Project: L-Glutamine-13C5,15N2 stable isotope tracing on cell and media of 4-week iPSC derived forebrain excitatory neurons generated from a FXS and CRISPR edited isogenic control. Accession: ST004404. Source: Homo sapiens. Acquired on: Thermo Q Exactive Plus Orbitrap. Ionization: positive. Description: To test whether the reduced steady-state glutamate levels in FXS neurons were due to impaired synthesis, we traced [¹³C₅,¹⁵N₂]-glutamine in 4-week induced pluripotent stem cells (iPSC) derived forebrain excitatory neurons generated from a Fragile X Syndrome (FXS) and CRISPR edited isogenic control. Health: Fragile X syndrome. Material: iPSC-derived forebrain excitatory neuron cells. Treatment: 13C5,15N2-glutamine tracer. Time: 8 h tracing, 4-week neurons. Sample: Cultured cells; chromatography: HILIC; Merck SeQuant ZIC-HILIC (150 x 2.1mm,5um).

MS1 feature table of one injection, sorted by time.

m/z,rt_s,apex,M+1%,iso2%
83.061,753,7.4e5,-,-
214.091,753,7.2e5,11,-
153.133,753,6.2e5,-,-
173.129,753,4.0e5,-,-
101.108,753,3.2e5,-,-
461.293,753,2.2e5,-,-
89.098,753,1.9e5,-,-
315.200,753,1.6e5,-,-
168.069,753,1.0e5,-,-
651.362,753,9.0e4,-,-
133.079,753,7.5e4,-,-
311.035,753,6.5e4,-,-
87.056,753,5.3e4,-,-
167.093,753,4.4e4,-,-
315.188,755,8.8e5,24,-
337.170,755,7.7e5,21,13
130.082,755,4.1e5,-,-
112.076,755,3.8e5,-,-
293.218,755,2.2e5,-,-
147.099,755,1.9e5,-,-
147.123,755,1.8e5,-,-
155.127,755,1.7e5,-,-
521.234,755,1.7e5,-,-
477.271,755,1.6e5,-,-
360.196,755,1.4e5,-,-
147.128,755,8.4e4,-,-
85.065,755,8.3e4,-,-
117.066,755,7.9e4,-,-
236.164,755,7.4e4,-,-
172.112,755,7.4e4,-,-
485.262,755,6.8e4,-,-
326.280,755,6.5e4,-,-
149.082,755,5.8e4,-,-
136.106,756,3.0e5,-,-
99.092,756,2.9e5,-,-
82.066,756,2.0e5,-,-
260.072,756,1.9e5,-,-
212.106,756,1.5e5,-,-
375.138,756,1.2e5,-,-
600.283,756,1.2e5,-,-
402.164,756,1.0e5,-,-
137.104,756,9.7e4,-,-
689.321,756,8.7e4,-,-
147.096,756,8.1e4,-,-
222.122,756,6.7e4,-,-
147.108,758,5.4e5,-,-
359.204,758,4.4e5,16,-
130.082,758,3.6e5,-,-
147.121,758,1.5e5,-,-
582.272,758,8.5e4,-,-
528.254,758,8.1e4,-,-
173.092,758,8.0e4,-,-
213.094,758,7.9e4,-,-
433.203,758,7.5e4,-,-
252.049,758,7.1e4,-,-
195.113,758,7.0e4,-,-
153.066,758,6.9e4,-,-
280.162,758,5.8e4,-,-
365.105,759,2.8e5,-,-
86.097,761,9.1e5,-,-
250.051,761,7.3e5,-,-
210.109,761,3.1e5,-,-
267.113,761,1.3e5,-,-
136.064,761,1.1e5,-,-
178.059,761,6.9e4,-,-
166.123,761,5.5e4,-,-
340.268,761,4.8e4,-,-
209.075,762,3.6e5,-,-
435.195,762,1.7e5,-,-
212.085,762,9.0e4,-,-
126.128,762,7.6e4,-,-
105.034,762,5.8e4,-,-
233.124,764,4.2e5,15,-
266.079,764,1.1e5,-,-
271.143,764,9.3e4,-,-
160.116,764,5.6e4,-,-
253.133,764,5.5e4,-,-
290.269,764,5.4e4,-,-
209.165,764,4.9e4,-,-
128.144,764,4.8e4,-,-
230.175,764,4.6e4,-,-
225.052,765,6.4e4,-,-
708.510,765,5.2e4,-,-
111.057,765,4.3e4,-,-
96.081,766,9.4e5,-,-
231.069,766,3.1e5,-,-
249.067,766,2.3e5,-,-
247.043,766,7.4e4,-,-
117.091,766,5.2e4,-,-
279.101,766,5.0e4,-,-
385.028,766,4.5e4,-,-
175.108,768,1.4e5,-,-
315.039,768,7.5e4,-,-
94.046,768,7.4e4,-,-
142.948,768,5.9e4,-,-
182.093,768,4.4e4,-,-
186.944,769,1.0e5,-,-
297.041,769,8.6e4,-,-
137.984,769,6.8e4,-,-
154.134,769,6.1e4,-,-
164.082,769,5.2e4,-,-
133.086,769,5.0e4,-,-
396.227,772,2.8e5,26,-
343.193,772,8.9e4,-,-
187.144,772,6.6e4,-,-
70.066,774,4.5e5,-,-
387.170,774,1.1e5,-,-
365.188,774,1.0e5,-,-
163.033,774,4.9e4,-,-
365.175,775,9.7e4,-,-
291.640,775,6.4e4,-,-
192.102,775,5.9e4,-,-
151.035,775,5.9e4,-,-
126.111,775,5.7e4,-,-
215.158,775,5.5e4,-,-
181.031,775,5.4e4,-,-
159.100,775,5.0e4,-,-
114.105,775,5.0e4,-,-
175.140,777,1.4e5,-,-
400.244,777,7.0e4,-,-
209.190,777,5.9e4,-,-
429.279,777,3.9e4,-,-
175.103,778,3.1e5,-,-
175.134,778,3.1e5,-,-
186.124,778,7.1e4,-,-
163.086,778,6.6e4,-,-
205.086,778,6.1e4,-,-
225.123,778,4.5e4,-,-
175.129,779,2.6e5,-,-
175.100,779,1.5e5,-,-
394.198,779,9.1e4,-,-
279.141,779,7.4e4,-,-
191.180,779,6.3e4,-,-
149.096,779,6.0e4,-,-
150.027,779,5.7e4,-,-
87.045,779,5.7e4,-,-
126.055,781,5.0e5,-,-
175.109,781,4.6e5,-,-
415.176,781,2.3e5,-,-
175.045,781,2.0e5,-,-
180.074,781,1.5e5,-,-
276.074,781,1.2e5,-,-
408.188,781,1.1e5,-,-
201.135,781,1.0e5,-,-
415.163,781,9.8e4,-,-
391.052,781,7.5e4,-,-
160.116,781,6.8e4,-,-
110.097,781,6.2e4,-,-
164.107,781,6.2e4,-,-
431.151,781,5.8e4,-,-
295.119,781,4.6e4,-,-
73.064,781,4.5e4,-,-
139.123,782,9.2e5,-,-
70.066,782,6.1e5,-,-
235.057,782,2.6e5,-,-
254.092,782,1.8e5,-,-
114.103,782,1.8e5,-,-
545.325,782,1.3e5,-,-
368.196,782,1.2e5,-,-
180.136,782,9.0e4,-,-
173.165,782,6.4e4,-,-
117.066,782,5.1e4,-,-
377.232,782,4.6e4,-,-
393.194,784,5.5e5,-,-
179.090,784,3.7e5,-,-
371.200,784,2.9e5,-,-
589.288,784,9.4e4,-,-
75.094,784,7.5e4,-,-
253.096,784,7.3e4,-,-
206.067,784,7.1e4,-,-
106.053,784,6.3e4,-,-
211.108,784,6.3e4,-,-
228.123,784,6.2e4,-,-
286.238,784,6.0e4,-,-
178.035,784,5.8e4,-,-
220.107,784,5.0e4,-,-
313.075,784,4.3e4,-,-
232.170,784,4.2e4,-,-
213.075,785,4.8e5,-,-
157.108,785,2.9e5,-,-
393.181,785,2.3e5,-,-
567.307,785,1.7e5,-,-
523.342,785,1.6e5,-,-
409.169,785,9.3e4,-,-
198.128,785,7.5e4,-,-
235.098,785,7.0e4,-,-
127.050,785,6.7e4,-,-
212.128,785,6.1e4,-,-
167.107,785,6.0e4,-,-
180.087,785,5.6e4,-,-
133.101,785,4.8e4,-,-
70.066,787,5.5e5,-,-
98.097,787,4.4e5,-,-
175.096,787,2.3e5,-,-
175.043,787,1.7e5,-,-
175.086,787,9.4e4,-,-
167.154,787,7.8e4,-,-
719.434,787,7.7e4,-,-
259.063,787,7.3e4,-,-
71.069,787,7.1e4,-,-
